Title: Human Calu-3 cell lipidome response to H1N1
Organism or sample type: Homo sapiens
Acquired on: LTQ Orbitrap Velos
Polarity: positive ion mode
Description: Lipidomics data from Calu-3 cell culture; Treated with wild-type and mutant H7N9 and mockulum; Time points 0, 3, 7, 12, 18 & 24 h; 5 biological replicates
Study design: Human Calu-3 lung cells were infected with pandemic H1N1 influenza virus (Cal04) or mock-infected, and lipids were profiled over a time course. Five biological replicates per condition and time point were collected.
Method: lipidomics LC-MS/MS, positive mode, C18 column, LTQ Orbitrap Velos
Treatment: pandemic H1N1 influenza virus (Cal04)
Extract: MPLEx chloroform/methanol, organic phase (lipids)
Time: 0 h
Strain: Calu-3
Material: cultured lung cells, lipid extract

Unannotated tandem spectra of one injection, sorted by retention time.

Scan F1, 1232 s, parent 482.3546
| Product m/z | rel. int. |
| ---: | ---: |
| 104.0503 | 460 |
| 184.0354 | 15 |
| 270.1825 | 35 |
| 283.1711 | 347 |
| 311.2430 | 12 |
| 341.2711 | 110 |
| 342.1065 | 13 |
| 398.4217 | 13 |
| 405.4021 | 14 |
| 421.3262 | 14 |
| 422.2584 | 40 |
| 423.3074 | 39 |
| 426.3167 | 15 |
| 446.0098 | 20 |
| 462.3857 | 13 |
| 464.3153 | 302 |
| 465.3613 | 999 |
| 473.9669 | 56 |

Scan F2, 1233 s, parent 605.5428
| Product m/z | rel. int. |
| ---: | ---: |
| 93.0686 | 37 |
| 95.0844 | 400 |
| 97.1000 | 218 |
| 107.0844 | 59 |
| 109.0998 | 263 |
| 111.1154 | 143 |
| 121.0995 | 184 |
| 123.1153 | 182 |
| 135.1151 | 187 |
| 137.1305 | 63 |
| 149.1303 | 75 |
| 151.1458 | 39 |
| 163.1461 | 41 |
| 165.1621 | 36 |
| 247.2385 | 64 |
| 265.2491 | 161 |
| 267.2641 | 65 |
| 605.5417 | 999 |

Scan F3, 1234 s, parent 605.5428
| Product m/z | rel. int. |
| ---: | ---: |
| 247.2765 | 120 |
| 265.2307 | 500 |
| 386.2548 | 102 |
| 441.2985 | 100 |
| 442.4373 | 195 |
| 520.2516 | 336 |
| 531.5535 | 96 |
| 545.5346 | 216 |
| 546.4370 | 217 |
| 547.3709 | 999 |
| 549.6268 | 97 |
| 559.5369 | 130 |
| 561.1862 | 107 |
| 569.3663 | 361 |
| 570.2950 | 166 |
| 586.7762 | 101 |
| 587.4534 | 548 |
| 588.4904 | 810 |

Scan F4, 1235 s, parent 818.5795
| Product m/z | rel. int. |
| ---: | ---: |
| 428.4159 | 63 |
| 519.3990 | 98 |
| 529.5447 | 51 |
| 618.8475 | 59 |
| 622.3713 | 72 |
| 633.7191 | 999 |
| 715.6117 | 69 |
| 720.5790 | 103 |
| 729.6672 | 55 |
| 731.6672 | 301 |
| 733.6082 | 70 |
| 734.3003 | 80 |
| 740.2146 | 52 |
| 759.4689 | 169 |
| 798.4238 | 53 |
| 800.4637 | 276 |
| 801.5845 | 255 |
| 810.3687 | 130 |

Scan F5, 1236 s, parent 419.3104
| Product m/z | rel. int. |
| ---: | ---: |
| 127.1438 | 319 |
| 149.0936 | 129 |
| 265.2704 | 43 |
| 275.0918 | 999 |
| 293.2025 | 544 |
| 327.1467 | 51 |
| 334.7780 | 39 |
| 356.2670 | 60 |
| 359.0817 | 92 |
| 360.2589 | 67 |
| 361.2320 | 63 |
| 362.2608 | 154 |
| 373.3127 | 35 |
| 375.2227 | 74 |
| 387.2665 | 843 |
| 401.3302 | 405 |
| 402.3315 | 119 |
| 411.3245 | 37 |

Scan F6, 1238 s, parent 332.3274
| Product m/z | rel. int. |
| ---: | ---: |
| 119.1051 | 121 |
| 178.0156 | 67 |
| 208.2554 | 79 |
| 212.1027 | 99 |
| 214.2638 | 88 |
| 240.2507 | 999 |
| 247.1359 | 163 |
| 251.1067 | 74 |
| 253.0166 | 89 |
| 271.8003 | 126 |
| 272.9817 | 111 |
| 278.1192 | 86 |
| 286.1598 | 96 |
| 290.2434 | 968 |
| 291.0502 | 90 |
| 300.1545 | 65 |
| 314.1622 | 639 |
| 315.2141 | 860 |

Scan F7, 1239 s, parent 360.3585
| Product m/z | rel. int. |
| ---: | ---: |
| 91.0532 | 13 |
| 117.0686 | 11 |
| 119.0842 | 838 |
| 136.1104 | 13 |
| 240.2654 | 353 |
| 242.2810 | 16 |
| 320.8507 | 15 |
| 360.3582 | 999 |

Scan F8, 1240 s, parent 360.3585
| Product m/z | rel. int. |
| ---: | ---: |
| 117.0395 | 15 |
| 119.0517 | 321 |
| 240.2119 | 993 |
| 241.2946 | 32 |
| 316.1972 | 11 |
| 342.2119 | 47 |
| 343.2494 | 31 |
| 344.1460 | 11 |
| 360.3610 | 999 |

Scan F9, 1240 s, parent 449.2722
| Product m/z | rel. int. |
| ---: | ---: |
| 91.0532 | 172 |
| 117.0087 | 999 |
| 117.0685 | 818 |
| 147.0187 | 461 |
| 149.0341 | 111 |
| 159.0186 | 72 |
| 165.0290 | 257 |
| 179.0446 | 140 |
| 193.0982 | 125 |
| 197.0542 | 56 |
| 210.9884 | 52 |
| 213.0046 | 141 |
| 243.0152 | 772 |
| 255.1347 | 509 |
| 353.1830 | 87 |
| 361.0922 | 119 |
| 371.1939 | 55 |
| 417.1531 | 140 |

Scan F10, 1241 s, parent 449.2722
| Product m/z | rel. int. |
| ---: | ---: |
| 117.0132 | 14 |
| 147.0306 | 62 |
| 193.0665 | 31 |
| 213.1029 | 15 |
| 239.1391 | 23 |
| 242.9923 | 999 |
| 255.1180 | 462 |
| 273.1715 | 19 |
| 361.1869 | 19 |
| 371.2926 | 19 |
| 389.1215 | 37 |
| 390.3890 | 17 |
| 391.2152 | 24 |
| 393.2392 | 130 |
| 417.1553 | 267 |
| 431.2770 | 152 |
| 432.3148 | 28 |
| 433.2228 | 15 |

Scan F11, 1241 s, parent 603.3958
| Product m/z | rel. int. |
| ---: | ---: |
| 95.0844 | 999 |
| 97.1000 | 380 |
| 104.1052 | 123 |
| 107.0842 | 173 |
| 109.0998 | 701 |
| 111.1159 | 188 |
| 121.0995 | 505 |
| 123.1155 | 214 |
| 135.1152 | 489 |
| 149.1302 | 242 |
| 189.1149 | 117 |
| 265.2487 | 454 |
| 281.9709 | 116 |
| 306.3684 | 130 |
| 386.1628 | 389 |
| 428.2117 | 125 |
| 459.2388 | 160 |
| 508.0398 | 226 |

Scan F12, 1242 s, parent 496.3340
| Product m/z | rel. int. |
| ---: | ---: |
| 104.1058 | 439 |
| 124.9983 | 33 |
| 130.0489 | 11 |
| 132.0639 | 12 |
| 144.9800 | 14 |
| 160.0586 | 12 |
| 162.9904 | 80 |
| 172.9859 | 18 |
| 184.0708 | 999 |
| 258.1070 | 17 |
| 313.2700 | 41 |
| 336.0201 | 32 |
| 364.0139 | 40 |
| 399.0721 | 75 |
| 415.1031 | 36 |
| 433.1139 | 42 |
| 478.3219 | 46 |
| 496.3323 | 45 |

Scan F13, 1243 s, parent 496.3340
| Product m/z | rel. int. |
| ---: | ---: |
| 104.0707 | 58 |
| 183.9747 | 240 |
| 268.1716 | 14 |
| 324.2603 | 19 |
| 364.1702 | 13 |
| 375.2264 | 14 |
| 383.8116 | 11 |
| 411.0999 | 34 |
| 411.9290 | 11 |
| 422.3701 | 13 |
| 436.2066 | 34 |
| 437.2894 | 18 |
| 451.3381 | 12 |
| 461.4006 | 18 |
| 478.3334 | 999 |
| 479.3333 | 266 |
| 487.6750 | 68 |
| 496.3300 | 50 |

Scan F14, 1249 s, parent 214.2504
| Product m/z | rel. int. |
| ---: | ---: |
| 97.0958 | 62 |
| 115.1148 | 48 |
| 116.1402 | 40 |
| 136.1472 | 36 |
| 139.0680 | 49 |
| 140.0702 | 107 |
| 141.1199 | 49 |
| 155.0672 | 29 |
| 156.1260 | 186 |
| 158.0273 | 999 |
| 169.1345 | 72 |
| 172.0798 | 93 |
| 178.2005 | 53 |
| 179.1627 | 282 |
| 186.1017 | 71 |
| 196.1421 | 278 |
| 197.1644 | 262 |
| 197.8602 | 48 |

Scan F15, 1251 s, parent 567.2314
| Product m/z | rel. int. |
| ---: | ---: |
| 184.0824 | 189 |
| 373.1354 | 151 |
| 427.2873 | 104 |
| 438.9962 | 137 |
| 482.3813 | 226 |
| 484.9431 | 139 |
| 507.0135 | 488 |
| 507.7355 | 162 |
| 509.2460 | 802 |
| 521.4614 | 122 |
| 522.5184 | 217 |
| 525.2631 | 121 |
| 531.4446 | 198 |
| 548.6051 | 424 |
| 549.4922 | 999 |
| 550.5656 | 321 |
| 551.7551 | 111 |
| 558.8448 | 188 |

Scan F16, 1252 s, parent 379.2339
| Product m/z | rel. int. |
| ---: | ---: |
| 123.0599 | 14 |
| 137.0712 | 17 |
| 151.0950 | 20 |
| 221.1579 | 19 |
| 231.1809 | 11 |
| 250.0807 | 348 |
| 251.0757 | 21 |
| 281.2985 | 21 |
| 296.9560 | 15 |
| 303.2693 | 12 |
| 317.3777 | 14 |
| 319.2982 | 13 |
| 321.1952 | 18 |
| 343.2757 | 23 |
| 351.3065 | 19 |
| 361.2872 | 357 |
| 362.1941 | 999 |
| 370.3389 | 12 |

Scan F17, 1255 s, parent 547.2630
| Product m/z | rel. int. |
| ---: | ---: |
| 435.3144 | 47 |
| 445.2909 | 42 |
| 462.2517 | 87 |
| 465.0629 | 63 |
| 487.3069 | 162 |
| 489.4422 | 150 |
| 490.3214 | 219 |
| 491.1797 | 693 |
| 503.2591 | 88 |
| 504.3480 | 111 |
| 506.2542 | 49 |
| 507.8240 | 40 |
| 511.3956 | 47 |
| 512.4089 | 67 |
| 528.5534 | 84 |
| 529.3894 | 859 |
| 530.3735 | 999 |
| 536.0962 | 57 |

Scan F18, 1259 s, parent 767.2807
| Product m/z | rel. int. |
| ---: | ---: |
| 112.1120 | 12 |
| 182.9143 | 13 |
| 184.0706 | 20 |
| 214.9503 | 26 |
| 220.1414 | 13 |
| 276.1516 | 13 |
| 293.7496 | 13 |
| 359.0437 | 39 |
| 369.0645 | 28 |
| 399.0728 | 999 |
| 415.1036 | 150 |
| 417.0823 | 120 |
| 433.1138 | 515 |
| 463.2167 | 16 |
| 497.4293 | 13 |
| 591.0793 | 13 |
| 727.5816 | 12 |
| 767.2850 | 57 |

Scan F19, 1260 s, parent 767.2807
| Product m/z | rel. int. |
| ---: | ---: |
| 236.1935 | 56 |
| 359.1528 | 70 |
| 399.0347 | 628 |
| 399.6572 | 120 |
| 415.1512 | 999 |
| 433.1013 | 56 |
| 465.3703 | 76 |
| 536.5565 | 63 |
| 542.4289 | 75 |
| 561.3076 | 73 |
| 623.4219 | 60 |
| 669.5641 | 129 |
| 694.2213 | 66 |
| 707.5312 | 182 |
| 708.5557 | 327 |
| 723.2567 | 72 |
| 749.0768 | 145 |
| 750.6449 | 253 |

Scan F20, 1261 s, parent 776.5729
| Product m/z | rel. int. |
| ---: | ---: |
| 184.2010 | 131 |
| 265.1998 | 74 |
| 342.3127 | 62 |
| 485.3155 | 118 |
| 562.9401 | 62 |
| 591.6281 | 999 |
| 592.2772 | 77 |
| 658.6049 | 62 |
| 713.3639 | 72 |
| 715.2994 | 167 |
| 717.4049 | 80 |
| 730.2852 | 122 |
| 732.4445 | 71 |
| 733.5215 | 89 |
| 746.4290 | 68 |
| 754.5978 | 60 |
| 758.4473 | 338 |
| 759.6024 | 386 |

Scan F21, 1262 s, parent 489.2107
| Product m/z | rel. int. |
| ---: | ---: |
| 117.0086 | 44 |
| 147.0187 | 168 |
| 165.0289 | 49 |
| 175.0130 | 26 |
| 231.0751 | 10 |
| 241.0594 | 32 |
| 321.0245 | 641 |
| 347.0761 | 23 |
| 377.0866 | 999 |
| 433.1482 | 196 |
| 489.2095 | 270 |

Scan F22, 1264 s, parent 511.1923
| Product m/z | rel. int. |
| ---: | ---: |
| 104.1057 | 24 |
| 147.1149 | 11 |
| 184.0707 | 113 |
| 185.0744 | 18 |
| 321.0234 | 10 |
| 455.1295 | 999 |
| 511.1910 | 261 |

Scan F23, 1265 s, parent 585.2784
| Product m/z | rel. int. |
| ---: | ---: |
| 97.0749 | 999 |
| 133.0849 | 87 |
| 224.9974 | 42 |
| 228.8021 | 41 |
| 249.8270 | 38 |
| 249.8424 | 34 |
| 373.2578 | 46 |
| 417.8869 | 44 |
| 420.7280 | 37 |
| 499.2070 | 58 |

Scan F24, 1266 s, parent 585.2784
| Product m/z | rel. int. |
| ---: | ---: |
| 371.3588 | 166 |
| 399.3169 | 99 |
| 422.3347 | 103 |
| 440.3067 | 104 |
| 443.4606 | 134 |
| 453.2218 | 98 |
| 481.2333 | 97 |
| 497.3481 | 108 |
| 500.2050 | 150 |
| 527.4137 | 176 |
| 541.5468 | 159 |
| 555.1586 | 162 |
| 566.6861 | 195 |
| 567.5009 | 999 |
| 568.4269 | 412 |
| 569.0757 | 117 |
| 576.4653 | 183 |
| 577.1946 | 121 |

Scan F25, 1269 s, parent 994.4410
| Product m/z | rel. int. |
| ---: | ---: |
| 461.4778 | 205 |
| 580.6456 | 194 |
| 705.6107 | 259 |
| 787.4756 | 235 |
| 820.6486 | 219 |
| 900.7606 | 218 |
| 907.6406 | 400 |
| 908.6250 | 433 |
| 909.3787 | 233 |
| 923.7655 | 224 |
| 931.7291 | 247 |
| 934.4102 | 304 |
| 935.8730 | 385 |
| 936.5548 | 453 |
| 949.7822 | 197 |
| 961.6851 | 240 |
| 977.6106 | 189 |
| 979.5988 | 999 |

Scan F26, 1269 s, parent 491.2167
| Product m/z | rel. int. |
| ---: | ---: |
| 117.0087 | 37 |
| 135.8194 | 16 |
| 147.0183 | 28 |
| 165.0278 | 19 |
| 184.0709 | 74 |
| 268.1029 | 14 |
| 321.0261 | 24 |
| 322.0286 | 99 |
| 323.0295 | 100 |
| 347.2407 | 17 |
| 377.0812 | 70 |
| 378.0890 | 207 |
| 379.0918 | 409 |
| 434.1509 | 136 |
| 435.1535 | 570 |
| 463.0792 | 15 |
| 487.0716 | 15 |
| 491.2136 | 999 |

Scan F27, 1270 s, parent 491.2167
| Product m/z | rel. int. |
| ---: | ---: |
| 300.7263 | 16 |
| 329.1755 | 12 |
| 377.1991 | 30 |
| 378.0970 | 141 |
| 379.0748 | 337 |
| 433.1349 | 29 |
| 434.1242 | 337 |
| 435.1801 | 999 |
| 445.1691 | 18 |
| 468.8620 | 12 |
| 472.3342 | 19 |
| 473.3678 | 37 |
| 475.0965 | 49 |

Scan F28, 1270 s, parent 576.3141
| Product m/z | rel. int. |
| ---: | ---: |
| 95.0848 | 89 |
| 119.0842 | 999 |
| 123.1152 | 95 |
| 129.0822 | 73 |
| 133.0632 | 81 |
| 133.0846 | 124 |
| 139.1582 | 75 |
| 157.0130 | 75 |
| 184.0706 | 536 |
| 209.1121 | 101 |
| 249.2245 | 70 |
| 263.1248 | 125 |
| 277.2123 | 191 |
| 321.0221 | 100 |
| 377.0864 | 395 |
| 409.1041 | 86 |
| 433.1485 | 800 |
| 495.0691 | 88 |

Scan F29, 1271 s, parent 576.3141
| Product m/z | rel. int. |
| ---: | ---: |
| 385.3235 | 44 |
| 413.3618 | 60 |
| 427.4835 | 43 |
| 429.2647 | 40 |
| 433.1271 | 999 |
| 434.2473 | 37 |
| 465.5255 | 42 |
| 517.2687 | 44 |
| 518.4320 | 84 |
| 520.3537 | 78 |
| 531.3849 | 417 |
| 532.3511 | 39 |
| 540.1003 | 58 |
| 541.4990 | 91 |
| 557.6900 | 63 |
| 558.5063 | 248 |
| 559.4111 | 643 |
| 568.0767 | 70 |

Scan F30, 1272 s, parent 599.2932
| Product m/z | rel. int. |
| ---: | ---: |
| 329.2250 | 47 |
| 369.3423 | 35 |
| 411.4326 | 65 |
| 427.3174 | 71 |
| 440.3853 | 32 |
| 467.3735 | 38 |
| 470.2790 | 999 |
| 471.0812 | 53 |
| 514.1590 | 50 |
| 526.2979 | 453 |
| 539.2798 | 102 |
| 541.2150 | 86 |
| 542.5210 | 37 |
| 563.8404 | 41 |
| 576.0315 | 40 |
| 581.3084 | 271 |
| 582.5039 | 217 |
| 590.7868 | 245 |

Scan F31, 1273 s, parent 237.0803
| Product m/z | rel. int. |
| ---: | ---: |
| 116.9665 | 933 |
| 134.9768 | 114 |
| 152.9871 | 30 |
| 195.0333 | 999 |
| 219.2075 | 14 |
| 237.0805 | 47 |

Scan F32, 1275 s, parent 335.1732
| Product m/z | rel. int. |
| ---: | ---: |
| 193.0505 | 17 |
| 205.0519 | 48 |
| 213.1419 | 70 |
| 215.0987 | 85 |
| 219.0940 | 17 |
| 223.0216 | 239 |
| 243.1279 | 496 |
| 249.1224 | 16 |
| 271.1754 | 447 |
| 277.1397 | 163 |
| 279.0735 | 999 |
| 280.0531 | 18 |
| 281.1533 | 89 |
| 291.3412 | 15 |
| 293.0461 | 23 |
| 305.2143 | 38 |
| 307.2409 | 18 |
| 317.3062 | 21 |

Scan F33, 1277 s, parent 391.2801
| Product m/z | rel. int. |
| ---: | ---: |
| 113.0124 | 154 |
| 149.0255 | 462 |
| 167.1465 | 182 |
| 177.0905 | 39 |
| 195.0972 | 54 |
| 251.0563 | 39 |
| 261.1572 | 213 |
| 267.1842 | 41 |
| 279.0974 | 999 |
| 299.1286 | 39 |
| 306.2172 | 48 |
| 331.2985 | 73 |
| 333.1310 | 116 |
| 338.2796 | 46 |
| 355.1218 | 43 |
| 359.3673 | 39 |
| 360.1033 | 43 |
| 373.3323 | 289 |

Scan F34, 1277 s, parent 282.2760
| Product m/z | rel. int. |
| ---: | ---: |
| 81.0900 | 26 |
| 123.1031 | 60 |
| 125.0376 | 19 |
| 137.1400 | 19 |
| 149.0977 | 62 |
| 165.0885 | 36 |
| 166.1787 | 22 |
| 198.2039 | 43 |
| 206.0515 | 29 |
| 211.1747 | 329 |
| 219.1542 | 20 |
| 221.9423 | 59 |
| 239.9936 | 70 |
| 247.2281 | 239 |
| 252.3120 | 660 |
| 253.2730 | 33 |
| 264.2407 | 747 |
| 265.2516 | 999 |

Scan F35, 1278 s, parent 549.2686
| Product m/z | rel. int. |
| ---: | ---: |
| 104.1056 | 141 |
| 120.9645 | 116 |
| 155.8633 | 54 |
| 184.0710 | 787 |
| 185.0743 | 143 |
| 185.8935 | 59 |
| 207.9956 | 483 |
| 341.3015 | 197 |
| 342.3049 | 238 |
| 377.0691 | 96 |
| 439.4559 | 58 |
| 441.7346 | 60 |
| 443.2513 | 126 |
| 444.2495 | 184 |
| 461.2592 | 459 |
| 462.2615 | 999 |
| 470.6736 | 57 |
| 549.2691 | 172 |

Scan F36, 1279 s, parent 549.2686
| Product m/z | rel. int. |
| ---: | ---: |
| 208.0548 | 155 |
| 429.3267 | 92 |
| 433.1649 | 188 |
| 434.2762 | 112 |
| 443.2745 | 234 |
| 444.3170 | 592 |
| 461.2772 | 280 |
| 462.3252 | 456 |
| 487.3029 | 91 |
| 490.4692 | 141 |
| 491.3334 | 143 |
| 493.3384 | 150 |
| 504.4523 | 105 |
| 513.3578 | 204 |
| 530.5159 | 507 |
| 531.4310 | 999 |
| 532.3494 | 205 |
| 540.6515 | 190 |

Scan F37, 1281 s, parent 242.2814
| Product m/z | rel. int. |
| ---: | ---: |
| 102.1007 | 59 |
| 127.0447 | 85 |
| 136.0794 | 70 |
| 155.1727 | 210 |
| 162.8980 | 43 |
| 184.1531 | 214 |
| 196.1743 | 143 |
| 210.0322 | 102 |
| 213.9880 | 187 |
| 224.2140 | 999 |
| 225.1683 | 555 |

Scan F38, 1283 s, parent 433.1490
| Product m/z | rel. int. |
| ---: | ---: |
| 98.9830 | 105 |
| 117.0085 | 113 |
| 147.0186 | 64 |
| 147.1148 | 98 |
| 163.0137 | 14 |
| 165.0285 | 17 |
| 189.1608 | 13 |
| 210.9467 | 17 |
| 215.1397 | 24 |
| 223.0492 | 31 |
| 241.0594 | 15 |
| 244.9941 | 242 |
| 271.2027 | 17 |
| 279.1107 | 37 |
| 321.0245 | 259 |
| 347.0769 | 25 |
| 377.0862 | 435 |
| 433.1483 | 999 |

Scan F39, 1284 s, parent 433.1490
| Product m/z | rel. int. |
| ---: | ---: |
| 215.0704 | 12 |
| 223.0765 | 12 |
| 245.0414 | 18 |
| 271.2294 | 17 |
| 279.1669 | 37 |
| 320.9543 | 113 |
| 322.8712 | 36 |
| 335.1756 | 112 |
| 377.0790 | 999 |

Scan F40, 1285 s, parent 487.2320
| Product m/z | rel. int. |
| ---: | ---: |
| 217.0728 | 47 |
| 235.0637 | 604 |
| 236.0798 | 13 |
| 281.0062 | 999 |
| 282.1297 | 29 |
| 367.4206 | 12 |
| 431.2418 | 105 |
| 459.2213 | 18 |
| 469.3333 | 33 |

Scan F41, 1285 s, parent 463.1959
| Product m/z | rel. int. |
| ---: | ---: |
| 161.0341 | 29 |
| 163.0496 | 17 |
| 179.0444 | 32 |
| 193.0597 | 34 |
| 197.0543 | 22 |
| 225.0643 | 25 |
| 243.0147 | 28 |
| 255.0745 | 49 |
| 257.0304 | 96 |
| 281.1263 | 86 |
| 293.1260 | 20 |
| 311.1367 | 131 |
| 337.1881 | 64 |
| 367.1984 | 152 |
| 375.1072 | 51 |
| 385.2088 | 48 |
| 431.1689 | 306 |
| 463.1942 | 999 |

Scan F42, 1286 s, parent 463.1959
| Product m/z | rel. int. |
| ---: | ---: |
| 256.9875 | 397 |
| 281.2159 | 41 |
| 297.1204 | 82 |
| 311.1444 | 120 |
| 337.2076 | 78 |
| 353.2042 | 119 |
| 367.2081 | 288 |
| 375.1416 | 465 |
| 376.2412 | 49 |
| 385.3484 | 60 |
| 389.4482 | 41 |
| 407.2252 | 44 |
| 431.2013 | 999 |
| 432.2119 | 68 |
| 433.2748 | 42 |
| 444.4299 | 43 |
| 445.3990 | 108 |
| 446.1146 | 73 |

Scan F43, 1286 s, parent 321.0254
| Product m/z | rel. int. |
| ---: | ---: |
| 98.9831 | 15 |
| 117.0086 | 13 |
| 119.0242 | 17 |
| 129.0085 | 21 |
| 135.0190 | 21 |
| 141.0684 | 10 |
| 143.0838 | 23 |
| 147.0188 | 999 |
| 159.0783 | 14 |
| 165.0291 | 295 |
| 175.0132 | 205 |
| 223.0489 | 21 |
| 239.0437 | 26 |
| 241.0593 | 123 |
| 254.9784 | 46 |
| 321.0247 | 897 |

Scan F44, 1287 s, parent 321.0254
| Product m/z | rel. int. |
| ---: | ---: |
| 146.9495 | 999 |
| 161.0443 | 37 |
| 165.0090 | 77 |
| 175.0741 | 96 |
| 209.0648 | 83 |
| 210.9702 | 133 |
| 217.1687 | 45 |
| 223.1284 | 120 |
| 225.2321 | 56 |
| 239.0757 | 67 |
| 241.0301 | 611 |
| 243.2496 | 42 |
| 255.1931 | 200 |
| 261.1131 | 52 |
| 264.1895 | 34 |
| 265.3307 | 34 |
| 275.2397 | 82 |
| 303.2213 | 277 |

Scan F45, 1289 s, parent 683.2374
| Product m/z | rel. int. |
| ---: | ---: |
| 194.9043 | 999 |
| 488.1820 | 27 |
| 496.5184 | 31 |
| 524.7352 | 28 |
| 585.5240 | 48 |
| 592.6317 | 24 |
| 598.3407 | 49 |
| 620.2800 | 21 |
| 622.5059 | 41 |
| 623.2217 | 47 |
| 625.3506 | 31 |
| 637.3020 | 23 |
| 639.2118 | 42 |
| 640.1069 | 21 |
| 645.2656 | 26 |
| 665.3132 | 73 |
| 666.3835 | 32 |
| 674.4586 | 28 |

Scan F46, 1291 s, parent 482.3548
| Product m/z | rel. int. |
| ---: | ---: |
| 104.1058 | 999 |
| 124.9982 | 37 |
| 184.0707 | 168 |
| 482.3534 | 408 |

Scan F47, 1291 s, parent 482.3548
| Product m/z | rel. int. |
| ---: | ---: |
| 104.0378 | 999 |
| 181.0194 | 12 |
| 184.0491 | 39 |
| 239.9754 | 19 |
| 283.1005 | 17 |
| 405.3014 | 30 |
| 423.3600 | 28 |
| 464.3620 | 44 |
| 465.3976 | 165 |

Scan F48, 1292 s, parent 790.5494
| Product m/z | rel. int. |
| ---: | ---: |
| 184.1149 | 32 |
| 283.1442 | 30 |
| 311.3455 | 44 |
| 529.2819 | 30 |
| 581.5203 | 37 |
| 591.3074 | 90 |
| 605.6655 | 999 |
| 673.7543 | 31 |
| 686.6008 | 49 |
| 705.1899 | 70 |
| 706.2263 | 31 |
| 730.9602 | 51 |
| 731.6445 | 70 |
| 733.5292 | 50 |
| 754.5483 | 29 |
| 772.7025 | 91 |
| 773.5704 | 237 |
| 780.3934 | 28 |

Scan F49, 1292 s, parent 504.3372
| Product m/z | rel. int. |
| ---: | ---: |
| 104.1059 | 393 |
| 445.2634 | 999 |
| 504.3359 | 310 |

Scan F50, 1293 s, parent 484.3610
| Product m/z | rel. int. |
| ---: | ---: |
| 104.1058 | 996 |
| 105.1090 | 345 |
| 106.1095 | 46 |
| 124.9980 | 25 |
| 184.0706 | 109 |
| 185.0741 | 43 |
| 186.0752 | 33 |
| 484.3593 | 999 |

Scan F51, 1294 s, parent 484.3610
| Product m/z | rel. int. |
| ---: | ---: |
| 104.0289 | 999 |
| 105.0697 | 396 |
| 106.1172 | 73 |
| 227.1361 | 18 |
| 278.9738 | 44 |
| 335.2136 | 18 |
| 361.3355 | 20 |
| 387.8954 | 18 |
| 405.7599 | 20 |
| 407.4142 | 21 |
| 424.2094 | 52 |
| 425.3455 | 37 |
| 428.4245 | 36 |
| 449.3940 | 21 |
| 465.5626 | 42 |
| 466.2875 | 120 |
| 467.3504 | 285 |
| 475.7674 | 27 |

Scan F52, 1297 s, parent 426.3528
| Product m/z | rel. int. |
| ---: | ---: |
| 157.0242 | 41 |
| 241.0928 | 41 |
| 247.2457 | 54 |
| 255.1687 | 76 |
| 265.3149 | 192 |
| 269.2264 | 109 |
| 283.2509 | 125 |
| 297.2016 | 164 |
| 311.1771 | 187 |
| 326.7848 | 55 |
| 366.1624 | 78 |
| 367.2520 | 803 |
| 368.2412 | 178 |
| 381.1818 | 58 |
| 391.3376 | 108 |
| 408.3673 | 282 |
| 409.2845 | 479 |
| 426.3531 | 999 |

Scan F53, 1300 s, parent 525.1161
| Product m/z | rel. int. |
| ---: | ---: |
| 184.0869 | 76 |
| 332.1919 | 16 |
| 426.3524 | 15 |
| 440.0222 | 17 |
| 463.4612 | 25 |
| 464.3994 | 21 |
| 465.5274 | 20 |
| 467.3643 | 29 |
| 469.1816 | 41 |
| 493.1609 | 66 |
| 495.3193 | 16 |
| 506.4659 | 64 |
| 507.4808 | 232 |
| 508.4993 | 121 |
| 509.2607 | 19 |
| 516.3093 | 32 |
| 516.9161 | 20 |
| 525.1151 | 999 |

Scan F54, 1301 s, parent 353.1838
| Product m/z | rel. int. |
| ---: | ---: |
| 83.1142 | 95 |
| 158.9943 | 172 |
| 185.1450 | 143 |
| 187.0983 | 72 |
| 215.0732 | 999 |
| 223.2618 | 49 |
| 241.0351 | 49 |
| 279.1038 | 182 |
| 281.2827 | 60 |
| 293.2675 | 30 |
| 297.1383 | 848 |
| 307.3425 | 62 |
| 311.2152 | 36 |
| 317.1265 | 39 |
| 318.1207 | 62 |
| 334.2849 | 33 |
| 335.2607 | 868 |
| 336.2929 | 503 |

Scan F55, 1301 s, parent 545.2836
| Product m/z | rel. int. |
| ---: | ---: |
| 104.1057 | 175 |
| 137.9870 | 58 |
| 187.1303 | 339 |
| 215.1240 | 70 |
| 217.0959 | 106 |
| 235.1064 | 393 |
| 281.0660 | 376 |
| 283.2592 | 400 |
| 284.2643 | 139 |
| 353.1828 | 124 |
| 358.1455 | 57 |
| 379.8955 | 56 |
| 397.4787 | 52 |
| 475.1489 | 55 |
| 484.8292 | 65 |
| 485.2537 | 139 |
| 486.2554 | 165 |
| 487.2304 | 999 |

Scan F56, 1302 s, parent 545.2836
| Product m/z | rel. int. |
| ---: | ---: |
| 283.2085 | 97 |
| 297.0874 | 23 |
| 398.3641 | 23 |
| 425.1097 | 35 |
| 442.9161 | 24 |
| 445.3179 | 42 |
| 460.2640 | 30 |
| 463.2473 | 38 |
| 485.3612 | 104 |
| 486.3831 | 99 |
| 487.2547 | 999 |
| 489.1833 | 32 |
| 500.9604 | 33 |
| 502.1884 | 33 |
| 513.2958 | 45 |
| 526.6356 | 29 |
| 527.4755 | 131 |
| 528.3708 | 93 |

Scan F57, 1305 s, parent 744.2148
| Product m/z | rel. int. |
| ---: | ---: |
| 184.0674 | 139 |
| 311.2369 | 16 |
| 504.4495 | 80 |
| 603.6954 | 97 |
| 641.2214 | 70 |
| 642.5051 | 15 |
| 646.3561 | 18 |
| 659.2499 | 299 |
| 660.6293 | 18 |
| 684.3707 | 44 |
| 685.5087 | 44 |
| 686.3821 | 76 |
| 717.2035 | 999 |
| 721.5325 | 24 |
| 725.5802 | 41 |
| 726.4602 | 74 |
| 727.3499 | 55 |
| 734.9337 | 29 |

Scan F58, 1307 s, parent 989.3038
| Product m/z | rel. int. |
| ---: | ---: |
| 494.1676 | 13 |
| 495.0790 | 23 |
| 525.1471 | 300 |
| 526.1559 | 321 |
| 527.1324 | 999 |
| 956.2738 | 11 |
| 957.4144 | 12 |

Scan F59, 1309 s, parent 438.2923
| Product m/z | rel. int. |
| ---: | ---: |
| 155.0084 | 31 |
| 266.2807 | 999 |
| 284.2911 | 374 |
| 364.2568 | 106 |
| 420.2822 | 111 |
| 438.2920 | 84 |

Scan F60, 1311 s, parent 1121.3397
| Product m/z | rel. int. |
| ---: | ---: |
| 161.0341 | 24 |
| 163.0496 | 36 |
| 165.0288 | 54 |
| 179.0443 | 41 |
| 191.1402 | 18 |
| 193.0598 | 89 |
| 257.0306 | 41 |
| 306.9750 | 78 |
| 324.9860 | 204 |
| 353.1823 | 21 |
| 377.0164 | 36 |
| 422.9769 | 32 |
| 470.9966 | 81 |
| 547.0268 | 23 |
| 559.1000 | 20 |
| 567.1499 | 18 |
| 603.0886 | 185 |
| 659.1506 | 999 |

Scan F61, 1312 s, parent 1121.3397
| Product m/z | rel. int. |
| ---: | ---: |
| 659.1821 | 999 |
| 660.1744 | 13 |
| 673.2896 | 30 |
| 869.3524 | 23 |
| 911.4238 | 17 |
| 915.3265 | 30 |
| 1089.3273 | 215 |

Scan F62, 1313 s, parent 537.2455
| Product m/z | rel. int. |
| ---: | ---: |
| 167.1048 | 65 |
| 193.0316 | 235 |
| 281.1576 | 61 |
| 282.1355 | 74 |
| 295.1613 | 423 |
| 297.2356 | 209 |
| 309.1703 | 83 |
| 311.2630 | 40 |
| 313.1607 | 153 |
| 321.1940 | 120 |
| 365.3246 | 47 |
| 399.2023 | 999 |
| 417.1926 | 211 |
| 479.2878 | 137 |
| 504.1469 | 201 |
| 518.5225 | 75 |
| 519.4644 | 427 |
| 520.2871 | 521 |

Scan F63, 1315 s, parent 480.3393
| Product m/z | rel. int. |
| ---: | ---: |
| 104.0702 | 955 |
| 125.0504 | 63 |
| 181.0316 | 593 |
| 184.0623 | 194 |
| 207.0155 | 63 |
| 240.0739 | 907 |
| 273.0310 | 999 |
| 274.0238 | 638 |
| 297.3180 | 97 |
| 339.3116 | 227 |
| 417.2780 | 76 |
| 420.3426 | 66 |
| 421.3185 | 161 |
| 422.2697 | 79 |
| 424.1992 | 184 |
| 445.4036 | 74 |
| 462.3714 | 617 |
| 463.4128 | 126 |

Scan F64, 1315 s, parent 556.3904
| Product m/z | rel. int. |
| ---: | ---: |
| 104.1058 | 999 |
| 124.9982 | 16 |
| 184.0708 | 220 |
| 229.1402 | 52 |
| 283.2594 | 59 |
| 556.3898 | 416 |

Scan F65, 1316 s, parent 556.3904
| Product m/z | rel. int. |
| ---: | ---: |
| 184.0987 | 185 |
| 229.1224 | 541 |
| 283.2108 | 999 |
| 371.2314 | 285 |
| 415.4327 | 275 |
| 469.1853 | 125 |
| 494.3438 | 78 |
| 496.4054 | 116 |
| 497.5833 | 223 |
| 498.5451 | 182 |
| 511.3942 | 89 |
| 518.2599 | 97 |
| 519.1083 | 107 |
| 520.2205 | 115 |
| 521.3207 | 208 |
| 538.3796 | 435 |
| 539.5004 | 911 |
| 547.6804 | 86 |

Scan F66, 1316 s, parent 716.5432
| Product m/z | rel. int. |
| ---: | ---: |
| 97.1000 | 51 |
| 111.1154 | 48 |
| 117.0896 | 134 |
| 125.1315 | 24 |
| 131.0683 | 36 |
| 133.0842 | 999 |
| 135.1000 | 23 |
| 175.0946 | 26 |
| 177.1097 | 283 |
| 184.0708 | 213 |
| 191.1409 | 32 |
| 192.1443 | 19 |
| 197.2229 | 12 |
| 221.1348 | 45 |
| 241.2499 | 19 |
| 285.2757 | 18 |
| 350.0535 | 11 |
| 507.1437 | 12 |

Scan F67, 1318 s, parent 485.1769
| Product m/z | rel. int. |
| ---: | ---: |
| 484.9675 | 7 |
| 485.0033 | 5 |
| 485.0321 | 7 |
| 485.1759 | 999 |
| 485.2751 | 160 |
| 485.3539 | 9 |
| 485.3895 | 6 |
| 485.4203 | 7 |
| 485.4528 | 6 |
| 485.4859 | 6 |
| 485.5165 | 6 |

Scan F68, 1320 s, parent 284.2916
| Product m/z | rel. int. |
| ---: | ---: |
| 123.0971 | 158 |
| 127.1050 | 153 |
| 153.1122 | 98 |
| 158.1061 | 82 |
| 165.1197 | 70 |
| 196.1704 | 119 |
| 199.1315 | 117 |
| 207.0249 | 83 |
| 212.2164 | 392 |
| 224.1068 | 218 |
| 225.1292 | 127 |
| 228.2419 | 182 |
| 239.1527 | 259 |
| 242.1109 | 125 |
| 249.2746 | 116 |
| 265.2168 | 128 |
| 266.1622 | 999 |
| 267.0579 | 825 |

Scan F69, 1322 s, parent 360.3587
| Product m/z | rel. int. |
| ---: | ---: |
| 91.0531 | 14 |
| 119.0841 | 748 |
| 136.1103 | 15 |
| 240.2652 | 209 |
| 242.2807 | 32 |
| 360.3579 | 999 |

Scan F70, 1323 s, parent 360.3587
| Product m/z | rel. int. |
| ---: | ---: |
| 91.1072 | 8 |
| 119.0401 | 284 |
| 136.1125 | 11 |
| 240.2216 | 537 |
| 242.2461 | 116 |
| 342.2917 | 14 |
| 360.3554 | 999 |

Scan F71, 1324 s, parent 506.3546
| Product m/z | rel. int. |
| ---: | ---: |
| 95.0845 | 8 |
| 104.1058 | 505 |
| 109.0999 | 7 |
| 123.1152 | 6 |
| 124.9983 | 74 |
| 166.0603 | 12 |
| 181.0237 | 157 |
| 184.0709 | 235 |
| 240.0962 | 200 |
| 365.2999 | 9 |
| 446.2654 | 8 |
| 447.2687 | 33 |
| 488.3432 | 5 |
| 506.3537 | 999 |

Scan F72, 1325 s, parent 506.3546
| Product m/z | rel. int. |
| ---: | ---: |
| 104.1088 | 122 |
| 124.9348 | 85 |
| 180.9128 | 293 |
| 184.1046 | 87 |
| 199.0417 | 91 |
| 240.0047 | 538 |
| 365.2807 | 999 |
| 392.9070 | 33 |
| 416.3192 | 38 |
| 440.5295 | 36 |
| 446.3015 | 126 |
| 447.2617 | 296 |
| 448.3333 | 46 |
| 484.7531 | 33 |
| 488.3456 | 416 |
| 489.2522 | 289 |
| 490.1806 | 67 |
| 498.2462 | 40 |

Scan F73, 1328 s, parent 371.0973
| Product m/z | rel. int. |
| ---: | ---: |
| 116.9665 | 208 |
| 118.9822 | 21 |
| 149.0428 | 27 |
| 159.0124 | 28 |
| 184.8530 | 15 |
| 192.8949 | 24 |
| 195.0334 | 999 |
| 266.9956 | 109 |
| 268.9464 | 85 |
| 268.9708 | 24 |
| 281.0475 | 23 |
| 285.0060 | 523 |
| 299.0577 | 28 |
| 310.9927 | 61 |
| 329.0027 | 49 |
| 339.0338 | 16 |
| 353.0397 | 17 |
| 355.0652 | 347 |

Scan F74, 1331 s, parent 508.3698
| Product m/z | rel. int. |
| ---: | ---: |
| 104.1091 | 999 |
| 181.2258 | 27 |
| 184.0597 | 113 |
| 240.1968 | 27 |
| 367.4004 | 476 |
| 420.2907 | 33 |
| 421.4084 | 216 |
| 423.2905 | 57 |
| 448.4000 | 109 |
| 449.2825 | 107 |
| 450.0679 | 46 |
| 462.3504 | 32 |
| 466.7068 | 37 |
| 478.4846 | 30 |
| 490.4171 | 379 |
| 491.5094 | 95 |
| 492.1879 | 30 |
| 499.2473 | 60 |
